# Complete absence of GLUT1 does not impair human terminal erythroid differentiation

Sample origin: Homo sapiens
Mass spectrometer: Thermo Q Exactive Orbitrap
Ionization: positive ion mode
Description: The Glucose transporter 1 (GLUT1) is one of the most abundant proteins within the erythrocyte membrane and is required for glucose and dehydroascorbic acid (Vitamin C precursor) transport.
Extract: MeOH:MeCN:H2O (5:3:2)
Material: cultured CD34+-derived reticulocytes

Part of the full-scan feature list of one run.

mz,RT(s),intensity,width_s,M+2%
721.0971,105,8.4e4,2,-
721.1451,105,8.1e4,2,-
379.2490,105,7.0e4,2,-
757.1038,105,6.5e4,4,-
628.3822,105,4.6e4,2,-
189.1486,105,3.6e4,2,-
210.1102,105,2.7e5,1,-
434.1957,105,2.1e5,2,-
171.1380,105,1.3e5,2,-
757.2517,105,1.0e5,3,-
91.0397,105,9.3e4,3,-
760.6470,105,9.2e4,2,-
757.2015,105,8.5e4,2,-
142.1227,105,7.8e4,3,-
188.1280,105,7.0e4,3,-
118.0322,106,9.4e4,5,-
212.1645,106,9.3e4,1,-
797.0553,106,5.1e4,2,-
377.1344,106,4.9e4,2,-
225.1098,106,3.1e4,2,-
282.1910,106,1.9e5,1,-
90.5265,106,1.7e5,3,-
251.1025,106,1.5e5,2,-
328.2327,106,1.5e5,2,-
95.0861,106,1.2e5,6,-
102.0918,106,9.5e4,3,-
185.0811,106,2.5e4,2,-
213.1417,107,2.4e5,2,-
377.0450,107,1.6e5,1,-
326.2170,107,1.6e5,2,-
314.1285,107,1.4e5,1,-
154.0862,107,1.2e5,2,-
362.2533,107,1.0e5,2,-
384.2354,107,8.9e4,2,-
319.1286,107,6.8e4,2,-
470.1309,107,6.1e4,2,-
169.0859,107,5.6e4,8,-
100.0141,107,4.9e4,4,-
209.0783,107,4.9e4,2,-
125.0599,107,3.6e4,10,-
202.1258,107,3.2e4,2,-
124.0759,107,2.5e5,2,-
123.1170,107,2.3e5,2,-
385.2191,107,2.1e5,3,-
111.0808,107,1.3e5,2,-
301.1179,107,1.2e5,2,-
110.5221,107,1.1e5,3,-
129.0911,107,8.9e4,4,-
183.1016,107,8.8e4,8,-
255.1199,107,6.8e4,2,-
302.1019,107,5.8e4,2,-
99.0142,107,5.0e4,4,-
100.0117,107,4.3e4,2,-
139.0753,107,3.7e4,8,-
136.0757,107,3.2e4,2,-
570.2469,107,1.6e5,1,-
356.2271,107,1.5e5,2,-
94.0457,107,1.5e5,8,-
224.1260,107,1.4e5,1,-
81.5213,107,1.4e5,10,-
184.1331,107,1.4e5,1,-
257.1675,107,9.7e4,2,-
123.0806,107,8.0e4,12,-
363.2373,107,7.5e4,3,-
153.0910,107,6.2e4,11,-
116.1073,107,5.4e4,4,-
841.3323,107,5.3e4,2,-
329.1577,107,5.3e4,3,-
123.0406,107,4.8e4,11,-
267.1201,107,3.4e4,4,-
151.0353,107,3.1e4,5,-
79.0220,107,2.6e4,3,-
325.1619,107,2.4e4,3,-
841.4447,107,2.4e4,4,-
372.1007,107,2.4e4,5,-
248.1049,108,2.7e5,1,-
144.0806,108,2.4e5,1,-
537.1713,108,2.4e5,1,-
172.5303,108,1.9e5,1,-
211.0863,108,1.8e5,1,-
117.0575,108,1.8e5,1,-
584.2627,108,1.7e5,2,-
171.5302,108,1.6e5,1,-
160.0425,108,1.5e5,1,-
172.1330,108,1.4e5,2,-
375.0980,108,1.1e5,1,-
342.0529,108,1.0e5,1,-
337.0031,108,1.0e5,3,-
143.0725,108,9.0e4,1,-
300.0426,108,8.9e4,1,-
469.1230,108,8.2e4,3,-
91.0553,108,5.1e4,3,-
193.1222,108,4.8e4,9,-
185.1535,108,4.4e4,3,-
196.0602,108,4.3e4,2,-
88.0763,108,3.1e4,9,-
283.1520,108,3.1e4,5,-
259.0372,108,2.4e5,1,-
89.0089,108,1.2e5,8,-
261.0327,108,9.8e4,1,-
